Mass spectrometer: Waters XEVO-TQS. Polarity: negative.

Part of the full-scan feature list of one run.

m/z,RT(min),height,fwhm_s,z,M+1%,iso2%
259.891,13.83,1.5e6,52,-,-,-
197.811,13.86,3.1e6,70,-,-,-
255.766,13.86,3.1e6,8,3,58,-
257.429,13.86,2.6e6,14,-,-,-
199.874,13.86,2.4e6,8,-,-,-
198.077,13.86,2.2e6,22,-,-,-
259.957,13.86,2.1e6,12,-,-,-
255.832,13.86,2.0e6,42,-,-,-
258.161,13.89,1.6e6,26,-,-,-
259.425,13.89,1.5e6,32,-,-,-
422.629,13.89,1.4e6,10,-,-,-
257.762,13.93,3.5e6,22,-,-,-
257.695,13.93,3.4e6,42,-,-,-
195.749,13.93,2.7e6,16,-,-,-
195.682,13.93,2.5e6,26,-,-,-
255.632,13.93,2.3e6,38,-,-,-
255.566,13.93,1.9e6,40,-,-,-
259.824,13.93,1.5e6,38,-,-,-
255.366,13.96,2.1e6,28,-,-,-
197.678,13.96,1.9e6,42,-,-,-
259.691,13.96,1.9e6,32,-,-,-
256.032,13.96,1.9e6,36,-,-,-
257.495,14.00,2.8e6,38,-,-,-
255.699,14.00,2.0e6,34,-,-,-
255.433,14.00,1.9e6,42,-,-,-
259.558,14.00,1.4e6,16,-,-,-
198.144,14.03,2.6e6,32,-,-,-
197.612,14.06,3.2e6,24,-,-,-
198.011,14.06,2.2e6,32,-,-,-
197.345,14.10,2.1e6,12,-,-,-
325.494,14.10,2.0e6,14,-,-,-
325.028,14.10,2.0e6,20,3,82,-
195.948,14.13,2.1e6,46,-,-,-
260.090,14.13,1.7e6,14,-,-,-
366.810,14.13,1.4e6,16,-,-,-
120.690,14.16,1.4e6,16,-,-,-
258.028,14.20,3.4e6,12,-,-,-
195.615,14.20,2.6e6,14,-,-,-
334.808,14.20,2.2e6,20,-,-,-
195.416,14.20,1.8e6,26,-,-,-
259.625,14.20,1.8e6,32,-,-,-
196.148,14.20,1.5e6,14,-,-,-
199.807,14.20,1.4e6,38,-,-,-
257.362,14.23,2.1e6,30,-,-,-
248.713,14.23,1.4e6,36,-,-,-
197.745,14.26,3.4e6,38,-,-,-
120.623,14.26,1.9e6,34,-,-,-
195.349,14.36,1.8e6,16,-,-,-
248.979,14.36,1.5e6,30,-,-,-
195.549,14.40,2.9e6,12,-,-,-
422.429,14.46,2.1e6,38,-,-,-
310.723,14.46,1.4e6,20,-,-,-
422.363,14.53,2.3e6,22,-,-,-
422.496,14.53,2.1e6,30,-,-,-
197.944,14.56,3.3e6,8,-,-,-
195.283,14.56,1.9e6,18,-,-,-
179.180,14.63,1.5e6,22,-,-,-
338.867,14.63,1.5e6,28,-,-,-
267.210,14.66,1.4e6,16,-,-,-
165.007,14.80,2.3e6,46,-,-,-
